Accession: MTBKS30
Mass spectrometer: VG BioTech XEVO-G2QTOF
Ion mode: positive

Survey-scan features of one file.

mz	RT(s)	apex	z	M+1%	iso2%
71.087	690	2.0e2	-	-	-
507.220	690	1.6e2	-	-	-
354.409	691	4.5e2	-	-	-
143.129	691	2.6e2	-	-	-
523.851	691	1.6e2	-	-	-
240.159	691	1.6e2	-	-	-
102.091	691	1.5e2	-	-	-
855.573	692	4.4e2	-	-	-
501.844	692	3.2e2	-	-	-
899.599	692	2.8e2	-	-	-
189.960	692	2.7e2	-	-	-
170.096	692	2.2e2	-	-	-
187.124	692	1.8e2	-	-	-
246.117	692	1.8e2	-	-	-
231.097	692	1.7e2	-	-	-
277.104	692	1.5e2	-	-	-
153.141	693	2.8e2	-	-	-
701.568	693	1.7e2	-	-	-
986.663	693	1.7e2	-	-	-
949.609	693	1.4e2	-	-	-
422.308	693	1.3e2	-	-	-
877.676	693	1.3e2	-	-	-
1029.681	693	1.3e2	1	70	-
854.550	695	3.9e2	-	-	-
700.555	695	3.8e2	-	-	-
468.281	695	3.3e2	2	47	-
512.809	695	2.0e2	-	-	-
635.443	695	1.6e2	-	-	-
788.621	695	1.6e2	-	-	-
900.582	695	1.3e2	-	-	-
679.348	697	3.4e2	-	-	-
700.575	697	2.9e2	-	-	-
764.544	697	2.9e2	-	-	-
613.505	697	2.7e2	-	-	-
503.347	697	2.5e2	-	-	-
234.961	697	2.0e2	-	-	-
191.961	697	1.7e2	-	-	-
103.957	697	1.5e2	-	-	-
381.174	697	1.4e2	-	-	-
833.655	697	1.4e2	-	-	-
526.216	697	1.3e2	-	-	-
524.451	698	4.2e2	-	-	-
326.376	698	1.7e2	-	-	-
246.121	698	1.5e2	-	-	-
491.301	698	1.4e2	-	-	-
224.158	699	2.4e2	-	-	-
251.181	699	1.7e2	-	-	-
480.327	699	1.5e2	-	-	-
591.404	699	1.4e2	-	-	-
458.325	699	1.4e2	-	-	-
491.282	699	1.3e2	-	-	-
124.086	699	4.1e2	-	-	-
429.232	699	2.9e2	-	-	-
767.496	699	1.9e2	-	-	-
832.640	699	1.5e2	-	-	-
375.346	699	1.5e2	-	-	-
502.345	699	1.3e2	-	-	-
233.080	700	2.5e2	-	-	-
354.414	701	4.5e2	-	-	-
634.429	701	2.9e2	-	-	-
941.581	701	1.8e2	-	-	-
187.129	701	1.7e2	-	-	-
284.332	701	1.7e2	-	-	-
179.064	701	1.4e2	-	-	-
140.107	701	1.2e2	-	-	-
143.126	703	3.9e2	-	-	-
171.149	703	3.8e2	-	-	-
526.226	703	3.4e2	-	-	-
399.202	703	2.5e2	-	-	-
425.165	703	1.8e2	-	-	-
420.326	703	1.6e2	-	-	-
458.282	703	1.5e2	-	-	-
415.177	703	1.5e2	-	-	-
369.206	704	2.0e2	-	-	-
645.248	704	1.4e2	-	-	-
129.111	704	1.3e2	-	-	-
139.914	704	1.3e2	-	-	-
942.601	704	1.3e2	-	-	-
809.554	704	4.3e2	-	-	-
354.404	704	3.7e2	-	-	-
413.180	704	1.6e2	-	-	-
149.025	704	1.6e2	-	-	-
731.137	704	1.5e2	-	-	-
427.158	704	1.3e2	-	-	-
335.199	705	4.9e2	-	-	-
130.156	705	3.4e2	-	-	-
637.402	705	3.3e2	-	-	-
565.138	705	2.7e2	-	-	-
337.211	705	2.3e2	-	-	-
853.578	705	2.3e2	-	-	-
191.958	705	2.0e2	-	-	-
379.155	705	1.7e2	-	-	-
240.158	705	1.4e2	-	-	-
832.632	705	1.3e2	-	-	-
457.285	705	3.3e2	-	-	-
182.193	705	2.4e2	-	-	-
363.148	705	2.2e2	-	-	-
112.089	705	2.2e2	-	-	-
242.283	705	2.0e2	-	-	-
86.080	705	1.3e2	-	-	-
